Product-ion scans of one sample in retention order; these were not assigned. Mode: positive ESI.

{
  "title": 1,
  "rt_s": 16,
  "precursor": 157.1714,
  "mzs": [84.0443,90.9757,106.9909,112.0216,112.9892,116.9743,125.0062,132.9597,134.9931,140.1457,142.9549,150.9692,157.1737],
  "intensities": [56,65,69,74,43,45,69,95,65,426,93,52,999]
}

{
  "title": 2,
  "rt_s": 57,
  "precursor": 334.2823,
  "mzs": [85.0993,107.0866,115.0413,117.0695,137.0970,141.8446,145.0507,149.1020,150.0990,151.1071,161.0982,177.1396,197.9174,217.0722,245.2433,258.1223,259.1321,269.2297,282.1075,285.9059,287.2346,289.2560,294.9369,310.9186,316.2768,331.2228,332.2620,334.2838],
  "intensities": [132,123,115,111,99,132,136,169,111,115,189,152,99,111,123,127,103,111,115,107,395,103,127,111,99,251,592,999]
}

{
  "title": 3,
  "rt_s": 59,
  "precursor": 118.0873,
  "mzs": [115.5054,118.0867],
  "intensities": [114,999]
}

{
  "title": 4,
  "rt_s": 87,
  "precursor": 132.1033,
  "mzs": [86.0802,86.0967,102.9703,112.0269,113.9616,132.1045],
  "intensities": [119,284,75,140,72,999]
}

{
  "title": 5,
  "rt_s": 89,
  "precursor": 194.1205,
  "mzs": [88.9678,98.9761,100.9738,100.9904,101.9414,116.9632,120.0831,123.0120,127.1143,135.0441,145.0707,149.1315,153.9761,164.9843,165.9735,174.9967,177.0031,194.1178],
  "intensities": [64,25,37,42,60,91,54,29,58,203,48,39,37,54,39,69,56,999]
}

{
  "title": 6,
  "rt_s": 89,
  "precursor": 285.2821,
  "mzs": [83.0878,85.1010,95.0738,110.0732,115.0716,125.0907,126.0970,139.0042,144.0648,154.1306,171.1424,172.9828,181.1705,186.1557,191.0163,195.0188,237.2241,240.1522,257.2479,258.2427,265.0259,266.2246,266.9799,267.3361,275.2589,275.9863,276.2633,285.2843],
  "intensities": [458,165,116,132,91,132,103,145,107,120,136,145,99,99,103,124,161,128,999,227,99,132,124,95,462,140,206,660]
}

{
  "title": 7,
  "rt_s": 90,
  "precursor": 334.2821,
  "mzs": [75.0235,109.1013,111.0808,127.0325,128.8567,131.0020,131.0965,135.1145,149.0103,157.1042,161.0889,163.1093,179.1477,181.0270,221.9986,245.2256,265.0253,274.0875,287.1566,287.2412,314.2731,315.6782,316.2618,331.2310,331.2675,332.2073,332.2626,334.2796],
  "intensities": [340,266,223,287,255,255,393,340,351,330,234,213,266,245,319,669,223,181,245,446,255,308,287,351,308,340,797,999]
}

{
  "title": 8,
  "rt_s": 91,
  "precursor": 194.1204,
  "mzs": [85.0609,89.0565,95.0840,103.0508,121.1011,125.9911,135.0276,135.0477,139.1145,146.9824,148.9800,149.0085,152.9604,155.0005,155.9776,162.9725,164.9861,168.0279,171.9913,174.9925,177.0080,182.1122,183.1245,185.1280,190.0063,191.1215,192.1311,194.1185],
  "intensities": [31,42,58,52,39,40,34,295,23,45,71,79,26,31,39,39,189,45,73,31,97,40,48,32,56,47,123,999]
}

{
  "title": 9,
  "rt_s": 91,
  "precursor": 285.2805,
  "mzs": [81.0680,85.0987,94.0742,95.0835,97.1020,103.0752,121.1005,122.1063,132.0204,141.0241,153.1233,158.9941,164.1494,167.1406,177.1518,194.9548,202.0891,219.2135,225.2206,233.1302,235.8375,257.2537,258.0222,258.2502,267.1433,275.2588,276.2707,285.2836],
  "intensities": [134,89,93,134,77,73,138,93,118,130,126,110,126,97,102,122,77,73,77,77,77,999,150,158,73,77,158,715]
}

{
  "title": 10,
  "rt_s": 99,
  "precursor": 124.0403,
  "mzs": [76.0839,78.0324,84.9575,124.0409],
  "intensities": [46,81,60,999]
}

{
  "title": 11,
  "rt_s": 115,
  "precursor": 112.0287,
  "mzs": [84.0160,90.0191,93.0233,93.0443,98.0087,99.0206,112.0272],
  "intensities": [272,188,337,140,105,259,999]
}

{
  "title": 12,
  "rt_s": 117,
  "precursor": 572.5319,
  "mzs": [115.1088,146.9083,228.9819,236.9884,249.9617,254.9688,259.0840,267.1623,268.9900,279.1366,289.0724,311.2130,335.1951,339.2772,351.0244,388.0063,389.0575,411.1871,424.2574,499.0147,507.1768,521.5971,526.5065,527.0101,527.8594,535.5120,547.2221,570.4385],
  "intensities": [81,95,70,77,95,98,91,116,112,116,126,81,77,95,91,116,91,109,84,91,91,84,999,337,91,137,130,77]
}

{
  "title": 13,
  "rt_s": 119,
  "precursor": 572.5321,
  "mzs": [131.0015,149.0150,206.9978,239.0238,243.9463,245.1363,266.9366,302.9271,303.1800,334.8619,341.8798,351.0276,357.2321,384.0995,437.9717,439.2104,499.0054,506.3340,526.5031,526.5449,527.0209,527.9968,533.5760,535.4833,539.4886,540.5050,548.0359,549.0611],
  "intensities": [227,188,157,118,109,126,96,92,100,100,105,118,100,100,105,118,131,109,999,157,371,105,131,118,105,92,113,100]
}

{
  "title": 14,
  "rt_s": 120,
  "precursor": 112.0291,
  "mzs": [75.0421,84.0154,93.0185,98.0090,99.0210,110.0324,112.0291],
  "intensities": [71,105,342,113,79,143,999]
}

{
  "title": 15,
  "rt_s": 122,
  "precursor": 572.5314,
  "mzs": [114.9867,131.0057,149.0215,171.0049,176.0625,225.9271,244.0491,252.1366,259.9445,261.0433,263.1696,265.2503,275.1469,314.3179,335.0964,337.2141,339.2112,359.6648,365.1031,435.9849,443.8074,526.5070,526.6228,527.5126,543.9986,547.0220,555.0712,565.9584],
  "intensities": [66,56,78,54,68,56,52,59,61,52,59,71,54,78,78,172,113,75,66,71,61,999,66,59,63,54,66,80]
}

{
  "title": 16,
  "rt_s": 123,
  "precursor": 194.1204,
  "mzs": [95.0850,116.9633,120.0797,134.9784,135.0444,149.0142,160.0794,164.9860,168.9774,183.1205,192.1250,194.1191],
  "intensities": [94,86,94,90,165,120,158,79,56,113,53,999]
}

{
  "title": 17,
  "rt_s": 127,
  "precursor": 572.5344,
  "mzs": [81.0316,117.0054,136.1113,149.0104,247.9361,250.9147,261.0731,288.8390,302.0882,331.2191,333.8862,337.2111,374.7453,376.2994,382.1368,392.9972,396.0938,408.9563,418.1561,442.4805,473.1046,480.9932,526.5093,526.7344,529.7667,534.3634,543.9900,568.1364],
  "intensities": [92,104,65,60,60,67,67,57,70,70,77,117,67,60,67,62,67,60,62,107,75,67,999,85,75,65,70,62]
}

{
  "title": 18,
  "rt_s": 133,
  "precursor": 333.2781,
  "mzs": [120.0816,143.1160,149.0206,149.0661,156.0318,164.9836,177.1321,199.0699,201.1270,205.0015,206.1236,207.0146,214.0461,217.0121,221.2758,239.0189,259.1196,262.0833,287.1512,313.0472,315.2365,317.0713,320.3027,321.2131,331.1131,331.2653,333.2790],
  "intensities": [90,83,87,79,87,61,72,119,72,61,94,130,133,97,83,72,61,87,87,47,79,90,101,87,72,346,999]
}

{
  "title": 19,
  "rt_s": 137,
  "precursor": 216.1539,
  "mzs": [132.9585,178.0164,187.1337,191.9828,192.1365,193.1389,195.0220,199.0661,202.1405,203.1481],
  "intensities": [232,188,101,111,236,999,280,121,159,111]
}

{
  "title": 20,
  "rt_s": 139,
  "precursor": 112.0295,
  "mzs": [79.0137,84.0163,88.0032,88.0237,90.0153,90.9500,93.0201,97.9692,98.0217,99.0202,100.0320,106.0295,109.0352,112.0278],
  "intensities": [55,183,87,87,183,52,206,61,78,87,99,73,122,999]
}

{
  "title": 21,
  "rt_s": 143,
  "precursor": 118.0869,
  "mzs": [113.0219,114.5140,118.0878],
  "intensities": [114,86,999]
}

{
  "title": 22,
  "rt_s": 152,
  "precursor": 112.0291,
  "mzs": [80.0077,82.9776,84.0153,93.0208,110.0181,112.0283],
  "intensities": [120,79,189,319,93,999]
}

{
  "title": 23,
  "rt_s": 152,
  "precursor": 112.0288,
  "mzs": [90.0147,90.9473,93.0202,99.9785,100.0070,100.0367,100.9412,106.0249,106.0751,112.0299],
  "intensities": [174,52,310,82,35,68,46,57,35,999]
}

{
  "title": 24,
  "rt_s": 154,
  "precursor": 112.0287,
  "mzs": [75.0096,80.0074,88.0264,93.0190,98.0097,99.0225,100.9477,102.0238,103.0203,110.0178,112.0286],
  "intensities": [123,131,201,405,135,258,94,119,131,49,999]
}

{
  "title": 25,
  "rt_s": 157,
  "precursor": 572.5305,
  "mzs": [112.9929,131.0065,134.0059,149.0148,218.9638,256.9145,287.9785,288.0172,333.1597,355.2147,357.2314,385.2721,434.1807,473.1225,499.5039,508.4994,520.9397,526.4261,526.5081,527.0097,527.2509,552.5032,560.2574,560.9808,565.9456],
  "intensities": [59,59,57,83,73,97,53,45,47,55,71,45,51,43,47,45,43,45,999,457,43,71,51,45,53]
}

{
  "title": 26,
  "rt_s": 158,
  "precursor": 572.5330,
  "mzs": [144.9593,153.0560,205.1035,259.0503,290.9724,291.9407,321.1537,341.1522,346.8865,397.9482,434.1561,444.1353,454.9378,470.1882,479.2244,482.9804,498.4894,503.0348,511.0896,526.5128,526.7146,526.9141,527.0043,528.8547,531.0069,532.0068,535.5078,570.7690],
  "intensities": [60,53,79,65,60,50,60,57,48,55,77,72,48,74,50,55,60,69,55,999,53,86,266,50,96,50,182,60]
}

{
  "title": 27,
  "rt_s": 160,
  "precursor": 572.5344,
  "mzs": [130.9978,149.0056,153.0255,166.9871,199.0718,232.9723,240.9061,255.9106,283.1650,288.9200,290.0074,290.9146,291.0181,299.9272,331.2173,337.2016,368.9694,395.8978,418.9300,439.1104,454.9300,481.2471,498.4951,526.5127,527.0077,529.2404,535.5042,565.9592],
  "intensities": [85,103,64,67,76,64,100,67,97,76,73,73,79,67,76,100,109,76,73,94,67,76,88,999,170,85,106,94]
}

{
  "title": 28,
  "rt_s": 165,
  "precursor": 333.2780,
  "mzs": [93.0216,116.9991,130.9972,134.0617,149.0171,149.0595,163.9761,201.1465,224.0462,225.0179,263.2057,264.1997,309.8847,316.2688,328.1091,331.2279,331.2605,331.6793,331.7060,333.2813],
  "intensities": [75,56,39,73,116,27,61,34,49,63,114,46,36,44,27,92,332,78,85,999]
}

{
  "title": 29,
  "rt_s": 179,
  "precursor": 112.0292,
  "mzs": [84.0156,93.0199,99.0209,103.0241,110.0161,112.0285],
  "intensities": [109,355,115,55,60,999]
}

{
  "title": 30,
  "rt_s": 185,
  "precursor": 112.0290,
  "mzs": [75.0123,82.9810,84.0167,93.0212,97.0115,98.0148,99.0223,103.0223,112.0281],
  "intensities": [89,31,70,277,83,65,143,63,999]
}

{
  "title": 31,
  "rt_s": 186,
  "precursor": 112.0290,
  "mzs": [82.9800,84.0124,84.0394,88.0264,89.9533,93.0199,98.0092,99.0179,100.0264,106.0171,112.0301],
  "intensities": [89,172,107,91,46,287,56,86,67,94,999]
}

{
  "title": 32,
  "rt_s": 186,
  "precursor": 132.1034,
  "mzs": [86.0954,112.0312,113.9637,120.0263,121.0332,132.1035],
  "intensities": [580,53,151,50,64,999]
}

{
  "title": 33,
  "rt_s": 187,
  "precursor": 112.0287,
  "mzs": [88.0069,88.0227,88.0692,90.9486,93.0210,98.0170,99.0209,100.0088,107.0256,109.0321,112.0286],
  "intensities": [74,105,30,99,330,91,319,30,245,140,999]
}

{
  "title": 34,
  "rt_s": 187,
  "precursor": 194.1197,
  "mzs": [93.0681,103.0550,125.9709,128.9853,135.0459,135.0842,151.9503,152.9482,164.0614,164.9888,175.1525,178.1062,194.1207],
  "intensities": [71,124,71,96,146,132,43,43,124,100,75,103,999]
}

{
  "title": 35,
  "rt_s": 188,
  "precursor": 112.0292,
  "mzs": [80.0106,84.0160,88.0250,90.0166,93.0207,99.0206,100.0078,103.0242,112.0303],
  "intensities": [104,360,93,78,279,123,97,156,999]
}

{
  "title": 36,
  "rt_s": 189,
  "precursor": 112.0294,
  "mzs": [82.9842,84.1205,85.0155,88.0237,90.9460,99.0208,100.0196,102.0256,106.0275,107.0131,112.0293],
  "intensities": [100,83,72,70,56,242,75,70,72,67,999]
}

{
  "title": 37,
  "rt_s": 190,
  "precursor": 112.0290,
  "mzs": [84.0159,88.0249,90.0157,93.0188,99.0198,102.0251,106.0156,112.0287],
  "intensities": [384,112,151,185,255,97,78,999]
}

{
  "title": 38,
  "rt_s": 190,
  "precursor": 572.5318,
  "mzs": [101.0988,213.0096,223.0382,233.0332,265.0263,267.9977,321.2105,328.7993,337.2078,339.2307,340.2324,340.8947,357.2314,431.9417,459.1849,478.4744,506.9896,507.4868,518.2897,526.4108,526.5073,527.0056,527.2216,527.5074,534.5504,543.9645,563.0289,570.3034],
  "intensities": [60,68,58,70,63,85,83,60,123,53,53,73,65,63,65,93,55,70,63,80,999,198,65,63,58,90,90,68]
}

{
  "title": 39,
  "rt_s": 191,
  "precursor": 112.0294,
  "mzs": [75.0114,88.0134,88.9514,90.0161,93.0210,99.0204,106.0190,112.0294],
  "intensities": [51,52,35,105,283,130,68,999]
}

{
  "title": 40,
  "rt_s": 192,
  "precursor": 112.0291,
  "mzs": [83.0593,84.0152,88.0043,90.0143,93.0202,99.0201,103.0227,106.0145,107.0145,109.0278,112.0302],
  "intensities": [69,123,54,75,121,377,67,54,42,54,999]
}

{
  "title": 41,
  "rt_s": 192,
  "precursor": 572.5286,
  "mzs": [79.0580,149.0188,167.0279,168.9715,213.1834,233.0426,277.0105,319.1915,337.2087,341.2570,353.7304,388.9584,454.9593,477.2755,479.0797,480.4822,490.3665,516.7800,523.7482,526.5091,527.0117,527.8562,528.9338,535.5094,540.5227,544.4872,545.9351,565.9586],
  "intensities": [181,224,129,125,116,99,108,185,228,95,155,164,112,129,138,129,121,134,99,999,702,134,99,293,129,99,108,151]
}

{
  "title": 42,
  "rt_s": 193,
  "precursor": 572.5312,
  "mzs": [131.0010,149.0144,240.0208,247.9390,263.1243,272.9846,277.0460,319.1926,321.9286,338.1924,359.1417,379.0275,386.9849,387.1756,442.4807,446.6587,469.1547,481.1533,506.9747,513.0250,526.3605,526.5099,526.9755,527.0155,527.2502,535.5205,547.0195,565.9747],
  "intensities": [60,223,60,80,52,58,71,64,54,52,73,54,49,52,80,49,69,62,60,49,54,999,62,118,75,47,49,84]
}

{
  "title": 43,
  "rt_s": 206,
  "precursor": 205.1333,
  "mzs": [131.0002,162.9744,169.0001,196.0046,205.1349],
  "intensities": [137,65,137,87,999]
}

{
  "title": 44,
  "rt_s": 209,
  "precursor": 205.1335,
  "mzs": [115.0352,121.9687,145.0194,149.0103,158.0585,162.0446,175.0735,178.1262,184.1294,205.1336],
  "intensities": [68,90,77,77,98,132,192,278,98,999]
}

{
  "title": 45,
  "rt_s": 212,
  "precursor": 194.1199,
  "mzs": [82.9422,131.0028,132.9589,136.0453,146.9793,148.9970,153.9738,154.0788,164.9904,169.9655,171.9617,177.0099,177.0806,194.1187],
  "intensities": [64,54,94,56,48,88,80,37,145,56,46,137,62,999]
}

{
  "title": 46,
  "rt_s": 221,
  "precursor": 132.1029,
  "mzs": [86.0976,116.0714,132.1035],
  "intensities": [759,45,999]
}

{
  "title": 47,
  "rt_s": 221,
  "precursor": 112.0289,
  "mzs": [80.0080,88.0186,90.0122,93.0211,97.0075,99.0205,100.0112,106.0269,112.0291],
  "intensities": [75,98,115,195,73,168,83,95,999]
}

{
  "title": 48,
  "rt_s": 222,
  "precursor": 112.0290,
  "mzs": [75.0425,80.0052,90.0072,93.0225,97.0066,99.0220,100.9448,108.0100,109.0307,112.0298],
  "intensities": [40,57,56,176,52,97,37,59,49,999]
}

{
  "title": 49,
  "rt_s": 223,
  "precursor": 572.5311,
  "mzs": [112.9931,131.0064,149.0182,173.1299,188.0126,203.9596,212.9422,221.1525,229.9300,247.9714,319.1964,336.0978,337.2063,372.1990,381.1251,395.4734,399.2712,413.2689,419.9951,475.2880,526.1720,526.4387,526.5110,526.9999,527.0343,530.9961,535.5168,544.9271],
  "intensities": [88,90,102,56,70,50,64,58,48,56,126,68,70,50,96,66,48,64,48,48,58,64,999,52,62,50,48,78]
}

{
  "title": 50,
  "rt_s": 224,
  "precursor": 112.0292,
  "mzs": [75.0083,84.0133,88.0223,93.0205,94.0183,97.0120,98.0044,98.0199,99.0238,112.0284],
  "intensities": [89,36,37,289,24,47,20,30,116,999]
}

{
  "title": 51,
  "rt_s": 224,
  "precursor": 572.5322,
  "mzs": [131.0022,149.0140,151.0117,153.0269,174.0649,187.0321,219.0369,221.1551,236.9534,276.0691,307.0452,311.1738,319.1923,321.2106,337.1974,339.2242,360.9197,429.1619,474.6633,526.4374,526.5046,527.0097,527.3941,529.9257,531.4965,540.4879,547.5317,565.9656],
  "intensities": [137,117,73,67,108,96,70,93,73,79,70,108,76,79,157,146,70,70,102,108,999,361,70,137,79,93,70,79]
}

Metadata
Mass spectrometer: maXis
Run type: blank
Method: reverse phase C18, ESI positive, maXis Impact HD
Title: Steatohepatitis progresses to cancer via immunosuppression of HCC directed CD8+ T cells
